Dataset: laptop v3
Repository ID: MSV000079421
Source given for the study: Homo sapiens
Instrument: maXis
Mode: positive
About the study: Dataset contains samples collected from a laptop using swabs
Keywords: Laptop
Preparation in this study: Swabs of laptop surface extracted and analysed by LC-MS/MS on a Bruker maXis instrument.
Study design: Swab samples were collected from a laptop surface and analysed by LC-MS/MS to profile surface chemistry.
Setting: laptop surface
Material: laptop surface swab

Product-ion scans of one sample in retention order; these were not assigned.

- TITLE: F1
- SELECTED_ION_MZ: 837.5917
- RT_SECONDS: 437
#1 833.5092 5
#2 835.5419 6
#3 837.5909 999

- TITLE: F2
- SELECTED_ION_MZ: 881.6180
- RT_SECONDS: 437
#1 152.0434 12
#2 359.2229 14
#3 383.3191 28
#4 435.3287 16
#5 485.2529 27
#6 523.3604 13
#7 545.3376 16
#8 616.4211 12
#9 878.5435 13
#10 878.5901 22
#11 879.5093 19
#12 879.5645 22
#13 879.6294 18
#14 881.6174 999

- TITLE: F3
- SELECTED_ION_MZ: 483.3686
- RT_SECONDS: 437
#1 60.0232 217
#2 97.0997 265
#3 107.1012 230
#4 122.9576 252
#5 125.0950 421
#6 142.9377 908
#7 171.1011 977
#8 227.1301 343
#9 228.1245 291
#10 245.1447 256
#11 395.2845 261
#12 425.7774 239
#13 481.3654 969
#14 483.3649 999

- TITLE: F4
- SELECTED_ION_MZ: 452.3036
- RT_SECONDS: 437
#1 109.1120 108
#2 121.1038 120
#3 133.1059 114
#4 156.0736 92
#5 175.1736 92
#6 201.1572 94
#7 239.2498 92
#8 267.1423 114
#9 269.0958 102
#10 330.3817 102
#11 384.2303 98
#12 413.3109 94
#13 450.3297 108
#14 452.3044 999

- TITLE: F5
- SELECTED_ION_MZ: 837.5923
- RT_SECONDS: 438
#1 121.0602 7
#2 158.9647 6
#3 279.8614 5
#4 485.2515 9
#5 499.3565 6
#6 513.3352 6
#7 523.3598 8
#8 627.4056 6
#9 682.3593 6
#10 833.5179 5
#11 834.5582 8
#12 834.7231 5
#13 835.5679 11
#14 837.5910 999

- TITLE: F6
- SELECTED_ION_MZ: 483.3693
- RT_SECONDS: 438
#1 125.0963 577
#2 126.1049 231
#3 142.9376 700
#4 153.0873 235
#5 171.1000 625
#6 171.1289 295
#7 172.1057 358
#8 227.1258 418
#9 317.2349 295
#10 399.3675 235
#11 403.2592 227
#12 405.2983 223
#13 481.3587 999
#14 483.3670 892

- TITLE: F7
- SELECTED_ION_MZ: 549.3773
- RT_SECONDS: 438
#1 91.0657 96
#2 169.1008 92
#3 171.1028 85
#4 211.0962 265
#5 267.1217 89
#6 290.1023 82
#7 322.1804 87
#8 339.2894 263
#9 340.2903 114
#10 340.3594 121
#11 389.2597 84
#12 546.3637 90
#13 547.3690 271
#14 549.3741 999

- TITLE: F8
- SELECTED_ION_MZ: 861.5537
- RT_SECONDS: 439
#1 589.3344 41
#2 793.5625 999
#3 794.5692 510
#4 794.6693 54
#5 795.5670 170
#6 859.5703 46
#7 861.5409 41

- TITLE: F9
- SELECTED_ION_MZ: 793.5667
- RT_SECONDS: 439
#1 790.0100 5
#2 790.5057 5
#3 791.5508 8
#4 793.5663 999

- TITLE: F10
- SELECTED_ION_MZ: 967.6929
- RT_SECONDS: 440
#1 137.0989 13
#2 153.0629 13
#3 158.9613 13
#4 163.1146 16
#5 314.1529 14
#6 485.2496 12
#7 494.3516 16
#8 495.3682 84
#9 496.3694 21
#10 521.3387 12
#11 521.3842 15
#12 738.5228 13
#13 965.6208 12
#14 967.6899 999

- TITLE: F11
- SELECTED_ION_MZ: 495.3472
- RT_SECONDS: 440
#1 183.1072 25
#2 217.1411 26
#3 239.1237 24
#4 379.2588 18
#5 381.2742 114
#6 382.2805 30
#7 423.2836 33
#8 424.2839 19
#9 439.3181 37
#10 440.3268 21
#11 476.3286 21
#12 493.3311 32
#13 493.3589 20
#14 495.3486 999

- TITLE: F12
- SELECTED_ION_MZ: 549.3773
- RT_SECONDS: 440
#1 98.1037 78
#2 207.1035 71
#3 211.0935 260
#4 267.1180 151
#5 290.1126 77
#6 295.2014 77
#7 313.2865 71
#8 339.2903 129
#9 471.3610 89
#10 485.2495 89
#11 505.2000 75
#12 517.8549 96
#13 547.3585 330
#14 549.3772 999

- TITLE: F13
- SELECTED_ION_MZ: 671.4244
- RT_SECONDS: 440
#1 131.0850 55
#2 233.0657 53
#3 277.1471 51
#4 315.2207 63
#5 381.3035 43
#6 396.2544 45
#7 401.2327 76
#8 634.4355 60
#9 634.9261 47
#10 655.4391 50
#11 668.4724 109
#12 668.5125 66
#13 669.4490 254
#14 671.4308 999

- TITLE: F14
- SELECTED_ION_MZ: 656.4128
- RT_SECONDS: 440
#1 141.0936 54
#2 158.9653 45
#3 191.7742 44
#4 211.0966 52
#5 317.1566 43
#6 620.3967 68
#7 641.4139 85
#8 653.3479 56
#9 653.4261 436
#10 653.7037 67
#11 654.0674 84
#12 654.4296 235
#13 654.5939 53
#14 656.4160 999

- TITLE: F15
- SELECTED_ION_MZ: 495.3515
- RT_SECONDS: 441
#1 141.0760 257
#2 379.2655 329
#3 380.2611 257
#4 381.2739 999
#5 382.2768 322
#6 423.2825 444
#7 439.3207 812
#8 492.3639 283
#9 493.3667 658

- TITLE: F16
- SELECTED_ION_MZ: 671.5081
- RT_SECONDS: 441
#1 345.1990 6
#2 373.2454 7
#3 401.2309 12
#4 419.2369 6
#5 612.3967 7
#6 634.9426 8
#7 635.4124 8
#8 662.9847 5
#9 668.3120 6
#10 668.4485 10
#11 669.3344 6
#12 669.4554 13
#13 669.9527 18
#14 671.5084 999

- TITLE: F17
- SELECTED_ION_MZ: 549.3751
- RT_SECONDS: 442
#1 125.0259 54
#2 163.0409 53
#3 254.9611 56
#4 267.1279 81
#5 271.7154 57
#6 339.2884 89
#7 343.2822 53
#8 447.3389 54
#9 472.3689 69
#10 507.3542 59
#11 546.4774 53
#12 547.3745 158
#13 547.4425 74
#14 549.3726 999

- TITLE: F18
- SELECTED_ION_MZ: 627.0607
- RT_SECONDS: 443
#1 192.8521 44
#2 317.1773 46
#3 421.3445 46
#4 422.3536 80
#5 427.3620 51
#6 439.3425 83
#7 597.3974 45
#8 602.0562 42
#9 602.6955 62
#10 623.4300 57
#11 624.3850 58
#12 624.7333 49
#13 625.4355 78
#14 627.0618 999

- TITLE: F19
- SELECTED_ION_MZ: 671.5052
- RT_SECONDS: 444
#1 153.0897 27
#2 165.1369 26
#3 184.8949 28
#4 209.0910 27
#5 233.0757 31
#6 271.1732 32
#7 391.2467 27
#8 612.0451 28
#9 612.3649 28
#10 627.0909 35
#11 627.3948 35
#12 668.4695 28
#13 669.4404 40
#14 671.5060 999

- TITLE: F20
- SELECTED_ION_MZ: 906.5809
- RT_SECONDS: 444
#1 226.9527 41
#2 449.2452 36
#3 587.2841 39
#4 903.3365 40
#5 903.5579 50
#6 903.5774 41
#7 903.5975 61
#8 903.6139 41
#9 903.8107 52
#10 904.5624 43
#11 904.6139 77
#12 904.9578 38
#13 905.0804 48
#14 906.5833 999

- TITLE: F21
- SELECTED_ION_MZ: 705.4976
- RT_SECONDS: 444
#1 106.9256 417
#2 133.0981 355
#3 151.1132 380
#4 228.1435 362
#5 294.2416 429
#6 365.1513 368
#7 377.1926 368
#8 598.0812 448
#9 612.3698 337
#10 613.7139 355
#11 638.8671 362
#12 698.0087 337
#13 702.4855 656
#14 703.4852 999

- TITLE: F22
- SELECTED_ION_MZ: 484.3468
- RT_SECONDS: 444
#1 173.1542 999
#2 175.1684 247
#3 231.1968 323
#4 311.2177 340
#5 349.2693 357
#6 369.2540 412
#7 370.2716 357
#8 371.2404 289
#9 387.2845 332
#10 405.3639 412
#11 429.2859 280
#12 481.3573 463
#13 482.3643 455
#14 484.3505 259

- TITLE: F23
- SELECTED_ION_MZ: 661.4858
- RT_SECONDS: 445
#1 160.0914 6
#2 333.1674 8
#3 347.2095 8
#4 349.1760 8
#5 545.3309 5
#6 597.4240 14
#7 612.3906 6
#8 640.4473 6
#9 641.4081 6
#10 644.1967 6
#11 646.4452 5
#12 658.4282 8
#13 659.4409 27
#14 661.4865 999

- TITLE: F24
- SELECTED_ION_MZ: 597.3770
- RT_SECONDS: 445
#1 133.0845 55
#2 144.0818 26
#3 173.1324 23
#4 177.1111 46
#5 371.2274 36
#6 529.2800 68
#7 530.2746 26
#8 553.4964 27
#9 593.4522 26
#10 594.4459 29
#11 595.3800 58
#12 595.4311 54
#13 595.4713 55
#14 597.3759 999

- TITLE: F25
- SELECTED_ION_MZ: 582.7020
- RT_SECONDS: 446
#1 315.2243 26
#2 487.3230 19
#3 523.6630 18
#4 533.3584 38
#5 580.3418 23
#6 580.4084 18
#7 580.6901 26
#8 582.7005 999

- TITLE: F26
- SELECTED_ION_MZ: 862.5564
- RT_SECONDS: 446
#1 177.1136 12
#2 226.9558 19
#3 301.7281 12
#4 439.3279 12
#5 713.0463 13
#6 716.5018 13
#7 859.5765 32
#8 859.8247 13
#9 860.0305 19
#10 860.0730 16
#11 860.0931 23
#12 860.5971 26
#13 861.0062 17
#14 862.5575 999

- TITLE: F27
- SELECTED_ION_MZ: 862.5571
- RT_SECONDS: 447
#1 265.9581 29
#2 359.1974 22
#3 503.3250 30
#4 518.2761 33
#5 591.0379 24
#6 609.1722 22
#7 630.5978 22
#8 636.3660 22
#9 827.0241 39
#10 859.2496 22
#11 859.5964 34
#12 860.0607 41
#13 860.5926 43
#14 862.5577 999

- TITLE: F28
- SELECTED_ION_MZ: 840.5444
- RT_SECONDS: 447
#1 177.1095 8
#2 188.0941 8
#3 573.3134 20
#4 574.3003 9
#5 836.5092 14
#6 836.5855 8
#7 837.0221 16
#8 837.4469 13
#9 837.4852 16
#10 837.5435 14
#11 838.0107 13
#12 838.5644 24
#13 839.0435 8
#14 840.5444 999

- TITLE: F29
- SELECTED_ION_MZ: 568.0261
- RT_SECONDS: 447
#1 133.0891 18
#2 158.9614 19
#3 161.1348 16
#4 177.1111 20
#5 313.3091 20
#6 327.1970 40
#7 525.2889 18
#8 551.4540 30
#9 560.9896 20
#10 561.3123 18
#11 565.3514 16
#12 565.4052 35
#13 565.6665 37
#14 568.0267 999

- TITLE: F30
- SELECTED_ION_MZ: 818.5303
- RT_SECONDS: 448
#1 229.1509 7
#2 391.3336 7
#3 475.3491 7
#4 617.3205 9
#5 814.4686 7
#6 814.9945 7
#7 815.5313 12
#8 816.0043 16
#9 816.0653 10
#10 816.5215 10
#11 816.5813 13
#12 816.7411 8
#13 817.0266 11
#14 818.5298 999

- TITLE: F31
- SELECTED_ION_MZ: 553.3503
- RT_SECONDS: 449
#1 137.1360 26
#2 272.2004 19
#3 378.1899 21
#4 471.3676 222
#5 472.3669 105
#6 491.3292 19
#7 507.3447 18
#8 511.8386 27
#9 550.3719 31
#10 550.9886 30
#11 551.3728 57
#12 551.4463 22
#13 551.5294 18
#14 553.3505 999

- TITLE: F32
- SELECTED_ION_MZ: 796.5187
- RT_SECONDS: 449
#1 453.3318 7
#2 792.5011 6
#3 792.9850 10
#4 793.4445 10
#5 793.4690 11
#6 793.4822 10
#7 793.6013 6
#8 793.9210 6
#9 794.0047 9
#10 794.0421 6
#11 794.4423 9
#12 794.5122 10
#13 794.5483 12
#14 796.5184 999

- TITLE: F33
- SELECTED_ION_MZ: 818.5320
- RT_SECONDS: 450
#1 177.1147 14
#2 303.2085 17
#3 453.3443 12
#4 617.3149 12
#5 775.0167 14
#6 781.4944 13
#7 782.0022 12
#8 814.9821 12
#9 815.5007 21
#10 815.5467 29
#11 816.0579 13
#12 816.5417 15
#13 816.8577 14
#14 818.5317 999

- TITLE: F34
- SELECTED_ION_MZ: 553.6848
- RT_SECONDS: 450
#1 201.1550 54
#2 267.1723 49
#3 471.3679 244
#4 472.3684 71
#5 485.3658 55
#6 524.0047 48
#7 524.3780 48
#8 531.6473 50
#9 550.3451 62
#10 550.4063 115
#11 551.3513 59
#12 551.3961 151
#13 552.0236 48
#14 553.6855 999

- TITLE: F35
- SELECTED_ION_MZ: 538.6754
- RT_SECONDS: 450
#1 211.0942 42
#2 226.0825 18
#3 267.1222 33
#4 429.3185 18
#5 475.3013 25
#6 495.3380 17
#7 503.3652 17
#8 515.4464 18
#9 534.8419 19
#10 535.3608 22
#11 535.3766 27
#12 535.3875 18
#13 536.3667 23
#14 538.6753 999

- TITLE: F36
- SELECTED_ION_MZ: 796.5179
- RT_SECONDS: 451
#1 661.3543 9
#2 753.5045 11
#3 759.4615 9
#4 759.9765 15
#5 774.5182 13
#6 792.4940 11
#7 793.4342 106
#8 793.5461 14
#9 793.5656 19
#10 793.9418 12
#11 794.0244 13
#12 794.4374 48
#13 794.5477 30
#14 796.5173 999

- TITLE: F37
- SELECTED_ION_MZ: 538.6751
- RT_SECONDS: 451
#1 119.0862 36
#2 155.0968 43
#3 208.2527 37
#4 260.1595 42
#5 267.1160 43
#6 333.1902 42
#7 399.3002 36
#8 421.3301 37
#9 518.6699 40
#10 535.3605 49
#11 536.0116 42
#12 536.3636 56
#13 536.9788 36
#14 538.6747 999

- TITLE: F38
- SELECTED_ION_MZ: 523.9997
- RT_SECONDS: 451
#1 232.1378 16
#2 321.2341 16
#3 380.7857 17
#4 465.3183 18
#5 483.3482 19
#6 516.5391 18
#7 521.3394 26
#8 521.3688 48
#9 521.4219 32
#10 521.6312 17
#11 522.3713 27
#12 524.0000 999

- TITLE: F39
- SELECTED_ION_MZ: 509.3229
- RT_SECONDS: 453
#1 117.0873 41
#2 173.1575 49
#3 189.1724 51
#4 225.1381 49
#5 297.2164 68
#6 311.2267 41
#7 369.2615 66
#8 371.2450 53
#9 388.2673 41
#10 443.2974 40
#11 506.3520 123
#12 507.3559 156
#13 507.4023 56
#14 509.3224 999

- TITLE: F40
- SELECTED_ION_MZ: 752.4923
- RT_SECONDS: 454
#1 353.3032 10
#2 708.4685 8
#3 715.4507 9
#4 748.4590 6
#5 748.5320 26
#6 749.4124 152
#7 749.5261 20
#8 750.0254 7
#9 750.4135 97
#10 750.5018 7
#11 752.4922 999

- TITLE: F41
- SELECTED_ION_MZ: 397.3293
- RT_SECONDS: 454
#1 105.0670 68
#2 126.9811 70
#3 154.9656 89
#4 161.0941 81
#5 167.1466 68
#6 182.9913 68
#7 204.2065 91
#8 207.8110 81
#9 267.9853 72
#10 316.3030 68
#11 353.4060 80
#12 356.8797 78
#13 395.3684 70
#14 397.3305 999

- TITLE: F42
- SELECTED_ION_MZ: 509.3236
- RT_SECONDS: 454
#1 117.0852 138
#2 231.1938 114
#3 297.2197 249
#4 313.1906 133
#5 339.2261 128
#6 371.2430 180
#7 397.2767 200
#8 484.9689 103
#9 485.3403 157
#10 486.4370 106
#11 505.3503 128
#12 506.3553 760
#13 507.3664 782
#14 509.3270 999

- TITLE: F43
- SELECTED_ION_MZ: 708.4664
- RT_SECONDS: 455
#1 705.3837 38
#2 705.4801 7
#3 706.3879 25
#4 708.4670 999

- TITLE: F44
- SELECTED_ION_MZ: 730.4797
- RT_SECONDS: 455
#1 661.3623 6
#2 665.5061 6
#3 693.4423 6
#4 693.9517 8
#5 727.5067 7
#6 728.4995 46
#7 730.4791 999

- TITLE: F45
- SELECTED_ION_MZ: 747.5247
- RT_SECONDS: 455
#1 139.0828 23
#2 239.0909 33
#3 629.4548 104
#4 630.4641 28
#5 708.4606 53
#6 708.9663 89
#7 709.4647 92
#8 709.9696 101
#9 710.4800 23
#10 714.4722 26
#11 715.4677 23
#12 744.5042 38
#13 745.5081 119
#14 747.5247 999

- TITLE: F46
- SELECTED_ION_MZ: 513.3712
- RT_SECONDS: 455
#1 116.1150 339
#2 173.1531 999
#3 231.1977 432
#4 289.2369 328
#5 297.2183 591
#6 311.2173 335
#7 313.1935 404
#8 369.2595 574
#9 371.2600 536
#10 387.2696 463
#11 427.2979 377
#12 429.2838 411
#13 511.3910 339
#14 511.3971 442

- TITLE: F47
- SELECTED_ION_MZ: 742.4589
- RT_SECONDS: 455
#1 686.4488 41
#2 708.4645 999
#3 708.9657 826
#4 709.4672 329
#5 709.9710 168
#6 710.4697 51

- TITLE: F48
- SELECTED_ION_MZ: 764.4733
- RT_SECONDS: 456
#1 365.1360 54
#2 423.3192 62
#3 686.4436 124
#4 686.9498 113
#5 693.4546 53
#6 708.4575 69
#7 708.9656 77
#8 729.0033 72
#9 730.4752 999
#10 730.9784 698
#11 731.4799 288
#12 731.9818 199
#13 760.5032 58
#14 761.4980 92

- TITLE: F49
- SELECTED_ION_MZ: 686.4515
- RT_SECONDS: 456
#1 684.4458 5
#2 686.4521 999

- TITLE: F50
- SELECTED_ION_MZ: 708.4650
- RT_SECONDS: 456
#1 524.8669 6
#2 704.4993 15
#3 705.3839 28
#4 705.4963 24
#5 706.0002 5
#6 706.3836 13
#7 706.4357 7
#8 706.4965 9
#9 708.4648 999

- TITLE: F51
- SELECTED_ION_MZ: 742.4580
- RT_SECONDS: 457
#1 686.4420 123
#2 686.9557 98
#3 687.4512 66
#4 708.4627 999
#5 708.9646 505
#6 709.4641 307
#7 709.9689 76
#8 710.4650 45
#9 739.4827 46

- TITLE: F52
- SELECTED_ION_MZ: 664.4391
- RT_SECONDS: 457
#1 660.9042 8
#2 661.4767 23
#3 662.4700 15
#4 664.4387 999

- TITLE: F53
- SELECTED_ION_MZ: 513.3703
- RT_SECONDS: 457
#1 173.1550 228
#2 185.1349 329
#3 289.2433 442
#4 297.2191 238
#5 311.2305 201
#6 369.2562 295
#7 387.2690 219
#8 389.2593 210
#9 445.3185 204
#10 485.3387 308
#11 487.3217 231
#12 511.3607 344
#13 511.3989 192
#14 513.3738 999

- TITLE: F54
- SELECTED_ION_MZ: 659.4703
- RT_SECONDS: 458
#1 166.0863 11
#2 183.1066 15
#3 221.1392 11
#4 257.1370 11
#5 287.1508 15
#6 375.1980 21
#7 376.1949 12
#8 627.9143 11
#9 628.8101 12
#10 628.9297 13
#11 656.4319 11
#12 656.4661 21
#13 657.4531 20
#14 659.4702 999

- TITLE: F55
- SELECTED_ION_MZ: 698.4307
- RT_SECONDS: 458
#1 664.4384 999
#2 664.9387 834
#3 665.4385 359
#4 665.9441 130

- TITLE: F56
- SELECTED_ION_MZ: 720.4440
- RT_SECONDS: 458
#1 664.4469 66
#2 664.9443 62
#3 686.4512 999
#4 686.9512 579
#5 687.4526 286
#6 687.9513 71
#7 717.4922 45
#8 718.4338 52

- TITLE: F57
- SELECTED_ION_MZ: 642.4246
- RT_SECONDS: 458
#1 640.4493 7
#2 642.4249 999

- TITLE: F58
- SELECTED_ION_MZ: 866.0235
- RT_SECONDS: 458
#1 248.8949 25
#2 513.3751 25
#3 557.3444 32
#4 664.4308 40
#5 686.4487 32
#6 686.9486 47
#7 739.4404 28
#8 759.4227 23
#9 858.1915 30
#10 862.5527 38
#11 863.5429 33
#12 863.6092 61
#13 864.0289 26
#14 866.0233 999

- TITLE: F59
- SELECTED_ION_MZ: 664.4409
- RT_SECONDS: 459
#1 661.4595 6
#2 662.4665 6
#3 664.4401 999

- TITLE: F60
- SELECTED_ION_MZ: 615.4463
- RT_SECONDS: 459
#1 199.0984 14
#2 223.0907 15
#3 243.1135 19
#4 315.1690 15
#5 331.1748 20
#6 361.1862 22
#7 453.3141 15
#8 499.3360 18
#9 502.3397 17
#10 568.8538 16
#11 597.3633 15
#12 613.4012 21
#13 613.9169 15
#14 615.4449 999

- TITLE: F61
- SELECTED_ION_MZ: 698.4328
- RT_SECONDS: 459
#1 401.2404 44
#2 642.4247 109
#3 642.9303 46
#4 664.4374 999
#5 664.9402 651
#6 665.4418 406
#7 665.9393 69
#8 695.4560 73
#9 696.4633 41

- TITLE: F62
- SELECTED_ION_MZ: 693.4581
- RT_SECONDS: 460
#1 211.0895 130
#2 227.1236 219
#3 505.3488 151
#4 620.4209 157
#5 620.9135 121
#6 642.4303 176
#7 643.4327 108
#8 664.4354 563
#9 664.9432 348
#10 690.4932 295
#11 690.9440 118
#12 691.4692 556
#13 691.5040 247
#14 693.4601 999

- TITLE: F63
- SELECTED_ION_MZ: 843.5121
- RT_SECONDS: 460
#1 226.9453 37
#2 587.3198 27
#3 620.4092 30
#4 642.4136 122
#5 642.4981 29
#6 642.9334 41
#7 645.3938 28
#8 839.5566 30
#9 840.5677 45
#10 840.9814 35
#11 841.0308 45
#12 841.5377 32
#13 841.5806 30
#14 843.5101 999

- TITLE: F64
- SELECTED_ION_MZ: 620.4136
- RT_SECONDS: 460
#1 617.4397 5
#2 620.4138 999

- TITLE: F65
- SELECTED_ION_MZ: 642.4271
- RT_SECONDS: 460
#1 317.1730 9
#2 640.4670 5
#3 642.4262 999

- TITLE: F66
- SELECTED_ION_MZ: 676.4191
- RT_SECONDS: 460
#1 620.4054 42
#2 642.4236 999
#3 642.9268 868
#4 643.4300 360
#5 643.9308 123
#6 644.4366 44
#7 673.4614 85
#8 674.4543 57

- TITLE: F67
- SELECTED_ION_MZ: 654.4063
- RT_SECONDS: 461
#1 620.4113 999
#2 620.9122 710
#3 621.4126 371
#4 621.9163 88
#5 651.4410 61
#6 652.4279 40

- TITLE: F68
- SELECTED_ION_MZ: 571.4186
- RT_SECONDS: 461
#1 104.8694 39
#2 165.0988 38
#3 166.0609 44
#4 257.1342 38
#5 317.1727 40
#6 339.2708 37
#7 343.2379 105
#8 390.3707 37
#9 467.3877 39
#10 488.2144 51
#11 517.3933 40
#12 568.6257 38
#13 569.4208 44
#14 571.4185 999

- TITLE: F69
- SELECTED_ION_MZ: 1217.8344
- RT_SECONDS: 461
#1 121.0602 10
#2 158.9713 11
#3 226.9544 10
#4 349.1589 12
#5 620.9327 12
#6 641.4036 10
#7 679.3449 10
#8 688.5335 10
#9 719.4480 10
#10 800.5705 10
#11 1040.7372 10
#12 1214.9982 11
#13 1215.8491 12
#14 1217.8362 999

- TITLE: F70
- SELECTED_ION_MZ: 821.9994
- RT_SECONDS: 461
#1 135.0785 26
#2 423.3058 62
#3 620.4008 55
#4 642.9203 22
#5 665.4324 21
#6 670.9511 24
#7 786.9909 24
#8 818.5350 48
#9 819.0220 25
#10 819.5256 88
#11 819.5497 68
#12 819.5736 59
#13 819.9969 39
#14 821.9957 999

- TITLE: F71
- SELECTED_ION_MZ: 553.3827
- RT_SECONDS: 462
#1 177.1090 5
#2 211.0902 13
#3 343.3106 5
#4 505.3282 5
#5 524.0710 6
#6 544.7830 6
#7 547.4456 6
#8 550.3692 14
#9 550.8411 20
#10 551.3861 65
#11 551.8310 5
#12 553.3812 999

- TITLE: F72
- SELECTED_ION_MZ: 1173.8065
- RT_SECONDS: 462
#1 226.9529 9
#2 285.1747 9
#3 339.1512 8
#4 429.2964 8
#5 466.2204 11
#6 548.4323 9
#7 605.4408 9
#8 675.4520 13
#9 1155.7828 8
#10 1168.3975 8
#11 1169.7928 10
#12 1171.7889 16
#13 1172.2954 9
#14 1173.8051 999

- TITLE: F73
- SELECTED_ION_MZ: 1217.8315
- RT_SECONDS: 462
#1 158.9533 32
#2 205.2272 33
#3 453.3378 30
#4 459.3099 32
#5 513.3024 36
#6 573.3770 30
#7 609.4843 38
#8 620.9460 36
#9 623.4408 44
#10 736.5604 31
#11 822.0048 31
#12 1092.9611 33
#13 1215.8451 41
#14 1217.8287 999

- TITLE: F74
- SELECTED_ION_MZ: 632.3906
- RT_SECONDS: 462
#1 598.3971 999
#2 598.8978 649
#3 599.4000 288
#4 599.9031 92

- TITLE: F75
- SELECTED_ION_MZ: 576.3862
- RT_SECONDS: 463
#1 573.3746 7
#2 576.3866 999

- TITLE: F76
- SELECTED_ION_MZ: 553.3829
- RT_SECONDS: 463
#1 211.0943 5
#2 551.3926 65
#3 553.3839 999

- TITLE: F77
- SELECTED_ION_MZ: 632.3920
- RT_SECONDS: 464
#1 226.9543 52
#2 576.3834 47
#3 598.3968 999
#4 598.4749 43
#5 598.8994 626
#6 599.3996 260
#7 599.8984 109
#8 629.4100 78
#9 630.4315 43

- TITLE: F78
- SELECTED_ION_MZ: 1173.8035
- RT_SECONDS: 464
#1 177.0753 37
#2 197.1196 42
#3 226.9544 71
#4 279.1497 43
#5 431.2437 38
#6 492.2642 42
#7 502.3389 44
#8 552.3964 40
#9 558.4575 41
#10 574.3767 48
#11 645.9178 38
#12 869.5295 44
#13 1171.8210 64
#14 1173.8052 999

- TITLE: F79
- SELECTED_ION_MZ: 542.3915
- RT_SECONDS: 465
#1 115.1131 577
#2 117.0916 294
#3 173.1534 999
#4 185.1368 384
#5 231.1945 506
#6 369.2627 493
#7 371.2417 334
#8 387.2638 239
#9 388.2753 239
#10 427.2983 382
#11 429.2847 422
#12 475.3338 233
#13 539.3542 302
#14 539.8559 382

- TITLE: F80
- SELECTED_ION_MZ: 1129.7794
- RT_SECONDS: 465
#1 146.9190 22
#2 158.9621 19
#3 226.9504 31
#4 307.1121 19
#5 333.1672 26
#6 362.9326 23
#7 534.3687 27
#8 606.4481 20
#9 613.4631 19
#10 641.4484 25
#11 766.9378 20
#12 817.5314 21
#13 951.7874 19
#14 1129.7786 999

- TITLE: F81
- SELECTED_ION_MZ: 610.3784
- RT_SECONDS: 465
#1 199.0984 45
#2 554.3736 82
#3 555.3986 44
#4 575.3826 50
#5 576.3855 999
#6 576.8864 601
#7 577.3846 259
#8 577.8940 40
#9 578.3997 41
#10 608.4443 54

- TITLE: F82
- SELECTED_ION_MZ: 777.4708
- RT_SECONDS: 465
#1 265.9550 70
#2 267.1580 82
#3 554.3666 65
#4 744.0005 85
#5 744.9697 83
#6 773.4840 75
#7 773.5269 102
#8 773.5701 117
#9 773.9868 66
#10 774.4972 70
#11 774.9949 73
#12 775.5293 132
#13 775.6548 64
#14 777.4664 999

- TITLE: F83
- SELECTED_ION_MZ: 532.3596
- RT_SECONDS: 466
#1 221.1124 5
#2 529.4105 8
#3 532.3600 999

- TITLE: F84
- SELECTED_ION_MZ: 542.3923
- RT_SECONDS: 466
#1 115.1118 182
#2 173.1525 999
#3 185.1349 224
#4 231.1933 200
#5 233.1733 150
#6 289.2375 184
#7 311.2209 240
#8 347.2792 214
#9 369.2612 359
#10 371.2408 364
#11 387.2745 246
#12 429.2890 181
#13 487.3294 155
#14 540.3407 184

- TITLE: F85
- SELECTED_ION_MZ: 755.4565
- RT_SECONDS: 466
#1 553.8857 57
#2 601.4106 46
#3 623.7200 46
#4 722.4644 59
#5 722.9729 97
#6 751.4874 146
#7 751.5862 49
#8 751.9875 61
#9 752.7831 44
#10 752.9739 62
#11 753.5068 94
#12 753.5305 44
#13 753.5422 107
#14 755.4522 999

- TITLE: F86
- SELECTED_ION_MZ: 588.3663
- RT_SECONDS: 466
#1 532.3606 42
#2 532.8621 52
#3 553.3810 999
#4 553.8813 502
#5 554.3755 703
#6 554.8759 371
#7 555.3749 151
#8 555.8784 57

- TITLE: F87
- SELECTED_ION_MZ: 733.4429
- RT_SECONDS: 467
#1 226.9528 31
#2 299.1333 19
#3 532.3582 21
#4 552.4984 27
#5 570.4962 31
#6 597.8941 19
#7 664.4875 18
#8 665.5044 22
#9 673.4335 20
#10 730.4633 27
#11 730.5258 25
#12 730.9822 18
#13 731.5020 69
#14 733.4417 999

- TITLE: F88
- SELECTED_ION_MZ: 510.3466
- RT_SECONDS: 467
#1 133.0862 5
#2 507.3518 7
#3 510.3465 999

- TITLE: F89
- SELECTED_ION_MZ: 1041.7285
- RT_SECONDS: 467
#1 158.9600 13
#2 226.9542 27
#3 371.1927 9
#4 430.9105 9
#5 539.4277 9
#6 593.3858 9
#7 700.2808 10
#8 902.5817 10
#9 1037.6725 11
#10 1038.2645 10
#11 1038.6719 10
#12 1039.6655 12
#13 1039.7422 33
#14 1041.7301 999

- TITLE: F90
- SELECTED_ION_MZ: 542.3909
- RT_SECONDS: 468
#1 115.1108 60
#2 173.1537 176
#3 185.1334 73
#4 231.1928 105
#5 233.1730 65
#6 289.2390 105
#7 369.2607 85
#8 429.2831 77
#9 510.3447 999
#10 510.8455 754
#11 511.3512 159
#12 539.3859 63
#13 540.3523 90
#14 540.8592 64

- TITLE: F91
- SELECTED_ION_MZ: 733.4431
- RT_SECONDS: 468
#1 226.9531 52
#2 263.1311 49
#3 349.1497 61
#4 365.1328 69
#5 413.2654 84
#6 552.4978 99
#7 570.5065 72
#8 700.4426 80
#9 700.9510 74
#10 729.5300 50
#11 730.4886 75
#12 730.9617 78
#13 731.4864 138
#14 733.4462 999
